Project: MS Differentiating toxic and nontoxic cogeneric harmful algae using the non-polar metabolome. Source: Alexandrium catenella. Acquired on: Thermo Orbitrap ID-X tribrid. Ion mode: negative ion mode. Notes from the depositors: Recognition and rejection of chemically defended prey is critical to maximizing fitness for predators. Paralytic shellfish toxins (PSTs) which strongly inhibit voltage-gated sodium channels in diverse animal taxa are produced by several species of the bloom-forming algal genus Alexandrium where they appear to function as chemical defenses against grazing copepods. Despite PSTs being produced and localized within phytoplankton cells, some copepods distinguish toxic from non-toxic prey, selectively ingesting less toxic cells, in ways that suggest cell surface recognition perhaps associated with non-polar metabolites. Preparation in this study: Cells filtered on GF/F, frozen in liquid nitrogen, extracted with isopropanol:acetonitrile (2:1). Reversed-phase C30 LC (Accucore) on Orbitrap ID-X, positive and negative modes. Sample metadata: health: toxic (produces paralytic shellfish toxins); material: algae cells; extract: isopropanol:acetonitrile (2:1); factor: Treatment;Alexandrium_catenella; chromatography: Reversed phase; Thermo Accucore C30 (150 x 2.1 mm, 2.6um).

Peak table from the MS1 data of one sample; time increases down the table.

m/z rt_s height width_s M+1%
219.846 7 1.2e5 11 -
215.869 7 1.8e5 7 -
225.897 7 9.0e4 6 -
349.944 7 8.9e4 5 -
217.866 8 1.2e5 7 -
207.837 9 1.6e5 8 -
205.840 9 1.6e5 10 -
173.926 10 1.7e5 34 -
197.808 19 1.2e5 14 -
195.811 19 1.0e5 14 -
255.823 19 1.0e5 15 -
257.820 19 9.9e4 15 -
199.851 34 8.9e4 12 -
212.911 39 1.9e5 16 -
200.859 39 1.4e5 11 -
257.820 41 5.2e5 2 -
341.913 41 4.2e5 2 -
339.916 41 3.7e5 2 -
163.897 41 2.3e5 16 -
219.846 41 1.4e5 2 -
157.863 42 5.4e5 2 -
255.823 42 4.6e5 2 -
165.837 42 4.6e5 3 -
154.869 42 3.4e5 2 -
209.834 42 3.3e5 2 -
156.866 42 2.4e5 2 -
172.830 42 1.9e5 3 -
167.834 42 1.6e5 4 -
299.866 42 1.5e5 2 -
215.869 42 9.9e4 2 -
158.847 42 3.0e5 3 -
170.833 42 2.7e5 3 -
166.833 42 2.0e5 3 -
168.836 42 1.8e5 3 -
595.260 42 1.1e5 4 -
174.829 42 9.0e4 5 -
320.887 42 8.9e4 6 -
182.930 43 5.5e5 5 -
345.130 43 3.5e5 12 -
184.927 43 1.8e5 6 -
243.099 43 1.8e5 11 -
725.509 43 9.9e4 2 -
196.911 43 9.9e4 3 -
158.909 43 9.4e4 7 -
474.036 43 9.4e4 7 -
159.905 43 9.1e4 6 -
226.966 43 4.6e5 4 16
340.946 43 3.2e5 9 -
274.964 43 2.0e5 5 -
436.126 43 1.7e5 7 -
1187.505 43 1.6e5 7 60
156.912 43 1.4e5 7 -
585.231 43 1.2e5 7 39
312.067 43 1.2e5 9 -
330.917 44 3.7e5 2 28
263.934 44 3.3e5 7 -
215.033 44 2.3e5 8 -
939.642 44 1.6e5 8 -
232.998 44 1.5e5 9 -
282.919 44 1.3e5 6 -
435.870 44 1.3e5 4 -
516.084 44 1.2e5 6 -
152.944 44 1.2e5 7 -
342.943 44 1.1e5 7 -
304.826 44 9.1e4 5 -
264.867 44 9.1e4 4 -
274.896 44 8.9e4 5 -
398.905 44 8.9e4 6 -
336.949 44 8.8e4 5 -
289.949 44 3.1e5 6 25
494.886 44 2.8e5 6 29
310.860 44 2.7e5 6 -
346.824 44 2.1e5 4 -
357.853 44 2.1e5 5 -
558.878 44 2.0e5 5 47
394.079 44 2.0e5 7 -
154.970 44 1.5e5 5 -
504.855 44 1.4e5 4 -
390.873 44 1.4e5 4 -
604.871 44 1.3e5 6 63
201.951 44 1.3e5 5 -
224.907 44 1.1e5 6 -
578.779 44 1.1e5 5 -
316.891 44 1.1e5 5 -
191.922 44 1.1e5 6 -
295.874 44 1.1e5 5 -
224.966 44 1.0e5 5 -
388.940 44 1.0e5 7 -
307.900 44 9.9e4 4 -
320.732 44 9.8e4 3 -
577.782 44 9.8e4 5 -
538.822 44 9.3e4 5 -
192.959 44 9.0e4 6 -
257.897 45 4.7e5 5 -
320.889 45 3.7e5 5 30
462.802 45 3.7e5 4 47
269.892 45 3.3e5 6 20
586.810 45 3.3e5 5 57
436.867 45 2.9e5 4 30
454.927 45 2.4e5 7 44
594.842 45 2.4e5 4 53
460.805 45 2.0e5 4 50
206.908 45 1.9e5 6 -
152.973 45 1.9e5 6 -
540.819 45 1.6e5 4 44
222.815 45 1.5e5 4 -
476.826 45 1.5e5 5 38
388.876 45 1.5e5 4 -
550.848 45 1.5e5 4 56
530.790 45 1.4e5 4 40
286.822 45 1.3e5 4 -
208.906 45 1.2e5 5 -
380.844 45 1.2e5 4 -
283.915 45 1.2e5 5 -
448.893 45 1.2e5 4 -
378.847 45 1.1e5 4 -
599.837 45 1.1e5 4 -
454.770 45 1.0e5 6 -
590.805 45 1.0e5 3 50
502.857 45 9.8e4 4 -
393.901 45 9.7e4 5 -
184.868 45 9.7e4 3 -
167.937 45 9.4e4 6 -
290.957 45 9.2e4 4 -
568.750 45 9.1e4 3 -
362.844 45 8.8e4 5 -
193.919 45 8.7e4 4 -
225.813 45 8.6e4 3 -
352.815 45 8.5e4 4 -
300.831 45 8.4e4 4 -
408.777 45 8.3e4 2 -
356.852 45 4.7e5 5 -
380.905 45 4.6e5 7 26
481.864 45 4.0e5 5 -
348.821 45 3.5e5 4 31
312.857 45 2.8e5 6 27
238.835 45 2.7e5 4 27
434.869 45 2.7e5 5 -
584.813 45 2.7e5 5 -
226.809 45 2.1e5 3 -
426.838 45 1.7e5 5 30
298.849 45 1.7e5 4 30
585.814 45 1.7e5 5 -
296.851 45 1.6e5 4 -
576.781 45 1.6e5 4 -
288.820 45 1.5e5 4 -
424.840 45 1.5e5 4 -
302.828 45 1.4e5 4 -
494.826 45 1.2e5 4 -
410.074 45 1.2e5 6 -
290.817 45 1.1e5 4 -
548.851 45 1.1e5 5 -
486.855 45 1.1e5 6 -
452.773 45 1.1e5 4 -
305.903 45 1.1e5 4 -
324.883 45 1.1e5 4 -
492.828 45 1.0e5 5 -
512.886 45 9.9e4 5 -
580.776 45 9.7e4 3 -
416.809 45 9.6e4 4 -
315.931 45 9.4e4 6 -
403.929 45 9.2e4 5 -
338.792 45 9.1e4 4 -
484.797 45 8.7e4 4 -
574.784 45 8.3e4 4 -
248.865 46 5.3e5 5 19
226.966 46 4.6e5 4 -
165.940 46 2.9e5 7 -
224.812 46 2.8e5 4 -
212.940 46 1.9e5 6 -
150.947 46 1.8e5 5 -
326.920 46 1.6e5 6 -
598.837 46 1.6e5 5 -
466.797 46 1.3e5 4 -
214.937 46 1.1e5 6 -
318.735 46 1.0e5 4 -
228.807 46 9.6e4 3 -
151.947 46 9.1e4 6 -
464.894 46 8.6e4 5 -
406.780 46 8.3e4 3 -
222.969 47 2.6e5 6 -
389.937 47 2.0e5 9 -
318.888 47 1.5e5 5 -
606.868 47 1.3e5 6 -
328.917 47 1.3e5 6 -
182.870 47 1.2e5 5 -
268.923 47 8.4e4 5 -
940.645 47 8.7e4 9 -
715.471 48 4.0e5 12 -
166.833 48 1.5e5 6 -
276.954 48 1.5e5 10 -
216.981 48 5.0e5 9 12
295.119 48 4.2e5 7 -
351.075 48 2.8e5 4 -
310.070 48 2.7e5 11 28
266.044 48 2.6e5 7 -
181.017 48 2.3e5 10 -
167.002 48 2.1e5 11 -
299.866 48 1.9e5 8 -
294.039 48 1.8e5 7 -
161.944 48 1.1e5 7 -
216.994 48 1.1e5 6 -
390.934 48 1.1e5 7 -
265.039 48 1.1e5 7 -
715.480 48 9.9e4 11 -
193.916 48 9.0e4 5 -
268.041 48 8.5e4 4 -
220.098 49 5.6e5 4 -
332.150 49 4.9e5 4 19
173.030 49 3.7e5 13 20
341.124 49 3.1e5 6 -
165.022 49 2.1e5 9 -
258.062 49 2.0e5 7 -
326.065 49 1.5e5 6 -
293.080 49 1.3e5 6 -
403.117 49 1.3e5 4 -
520.151 49 1.2e5 7 -
209.944 49 1.2e5 5 -
216.966 49 1.1e5 5 -
467.160 49 9.8e4 6 -
373.124 49 9.6e4 7 -
216.049 49 8.7e4 5 -
321.111 49 8.5e4 3 -
264.052 49 8.3e4 3 -
379.116 49 5.1e5 6 16
489.304 49 2.9e5 8 -
192.067 49 2.2e5 7 -
391.153 49 2.2e5 7 -
407.112 49 2.2e5 6 -
423.143 49 2.1e5 4 -
278.908 49 2.1e5 6 -
279.124 49 2.0e5 7 -
307.096 49 2.0e5 6 -
297.869 49 2.0e5 7 -
466.186 49 1.9e5 8 -
375.121 49 1.8e5 5 -
333.111 49 1.6e5 6 -
352.995 49 1.5e5 6 -
435.143 49 1.5e5 5 -
949.671 49 1.3e5 8 69
296.078 49 1.2e5 7 -
349.106 49 1.2e5 6 -
313.129 49 1.2e5 8 -
509.154 49 1.2e5 7 -
365.137 49 1.1e5 6 -
351.121 49 1.1e5 6 -
417.169 49 1.1e5 6 -
230.997 49 1.0e5 6 -
441.133 49 1.0e5 4 -
303.101 49 1.0e5 6 -
345.147 49 9.5e4 4 -
365.101 49 9.4e4 7 -
337.106 49 8.9e4 5 -
377.119 49 8.3e4 3 -
724.506 50 5.1e5 8 25
415.138 50 2.9e5 5 22
371.126 50 2.5e5 7 -
421.127 50 2.3e5 7 -
361.142 50 2.2e5 6 -
343.116 50 2.1e5 5 -
373.142 50 2.1e5 7 -
343.131 50 2.1e5 7 -
483.180 50 2.0e5 6 -
451.138 50 1.9e5 6 -
377.137 50 1.8e5 6 -
253.109 50 1.6e5 8 -
359.126 50 1.6e5 6 -
517.186 50 1.3e5 6 -
409.164 50 1.3e5 6 -
401.137 50 1.3e5 7 -
307.119 50 1.3e5 8 -
164.839 50 1.2e5 6 -
409.127 50 1.2e5 5 -
168.038 50 1.2e5 6 -
341.160 50 1.2e5 9 -
347.126 50 1.0e5 5 -
347.150 50 9.6e4 11 -
162.841 50 9.0e4 5 -
291.101 50 8.8e4 9 -
419.148 50 2.2e5 6 -
393.132 50 1.9e5 6 -
731.321 50 1.8e5 6 -
716.474 50 1.5e5 12 -
162.842 50 1.5e5 5 -
779.305 50 1.5e5 9 -
425.159 50 1.4e5 7 -
339.077 50 1.4e5 4 -
434.195 50 1.4e5 6 -
407.103 50 1.3e5 6 -
173.436 50 1.2e5 18 -
161.842 50 1.2e5 5 -
367.140 50 1.2e5 6 -
763.310 50 1.2e5 7 -
375.158 50 1.2e5 8 -
156.866 50 1.2e5 8 -
443.148 50 1.1e5 6 -
747.315 50 1.1e5 7 -
385.142 50 1.1e5 6 -
235.098 50 1.1e5 8 -
407.184 50 1.1e5 8 -
187.083 50 1.1e5 13 -
421.187 50 9.6e4 8 -
413.174 50 9.4e4 5 -
325.085 50 9.3e4 3 -
461.159 50 8.8e4 6 -
301.085 50 8.8e4 6 -
221.889 50 8.3e4 5 -
352.140 51 3.8e5 6 -
403.153 51 2.6e5 7 -
353.160 51 2.4e5 8 -
507.157 51 2.2e5 7 -
335.150 51 1.9e5 8 -
387.158 51 1.8e5 7 -
353.137 51 1.7e5 7 -
407.148 51 1.6e5 7 -
449.195 51 1.6e5 4 -
309.135 51 1.5e5 9 -
349.142 51 1.4e5 8 -
463.175 51 1.3e5 7 -
369.111 51 1.3e5 6 -
361.165 51 1.3e5 8 -
223.098 51 1.2e5 7 -
457.164 51 1.2e5 7 -
1587.014 51 1.1e5 9 77
501.191 51 1.1e5 8 -
437.196 51 1.0e5 6 -
259.817 51 9.6e4 7 -
449.159 51 9.4e4 5 -
317.116 51 9.4e4 6 -
251.129 51 9.2e4 10 -
164.927 51 9.1e4 6 -
399.122 51 9.0e4 7 -
425.138 51 8.8e4 5 -
361.106 51 8.8e4 7 -
389.174 51 8.8e4 6 -
473.195 51 8.7e4 8 -
471.243 51 8.5e4 6 -
359.150 52 4.0e5 7 33
257.820 52 2.9e5 7 -
311.150 52 1.9e5 9 -
421.164 52 1.8e5 7 -
395.127 52 1.6e5 4 -
393.168 52 1.5e5 6 -
481.185 52 1.5e5 6 -
445.164 52 1.4e5 8 -
761.295 52 1.3e5 7 -
537.149 52 1.3e5 6 -
335.127 52 1.3e5 6 -
379.108 52 1.3e5 6 -
241.758 52 1.2e5 6 -
595.260 52 1.1e5 7 -
249.114 52 1.1e5 11 -
519.157 52 1.1e5 6 -
292.120 52 1.1e5 6 -
391.116 52 9.8e4 6 -
431.184 52 9.3e4 7 -
447.143 52 9.3e4 6 -
417.150 52 9.1e4 7 -
381.105 52 8.8e4 6 -
197.082 52 8.2e4 7 -
209.834 52 2.5e5 6 -
227.060 52 2.2e5 9 -
509.165 52 1.9e5 8 -
293.140 52 1.9e5 9 -
387.122 52 1.7e5 7 -
243.124 52 1.6e5 6 -
164.839 52 1.5e5 3 -
239.761 52 1.4e5 4 -
292.083 52 1.4e5 6 -
200.999 52 1.4e5 9 -
421.200 52 1.1e5 6 -
379.153 52 1.1e5 7 -
283.119 52 1.1e5 8 -
477.191 52 1.1e5 7 -
355.139 52 1.0e5 11 -
423.166 52 1.0e5 3 -
203.799 52 1.0e5 6 -
363.145 52 9.7e4 9 -
365.118 52 9.6e4 6 -
475.211 52 9.6e4 7 -
485.195 52 9.1e4 9 -
383.163 52 8.9e4 8 -
319.155 53 2.6e5 8 -
195.103 53 2.4e5 6 -
331.095 53 2.1e5 7 -
351.145 53 1.9e5 8 -
355.132 53 1.9e5 6 -
421.143 53 1.8e5 6 -
535.152 53 1.6e5 7 -
263.129 53 1.5e5 10 -
220.054 53 1.5e5 5 -
243.756 53 1.4e5 4 -
369.155 53 1.2e5 8 -
229.091 53 1.1e5 7 -
331.155 53 1.1e5 6 -
715.325 53 1.1e5 5 -
433.200 53 1.1e5 5 -
419.184 53 1.1e5 8 -
453.190 53 1.0e5 8 -
339.145 53 9.9e4 9 -
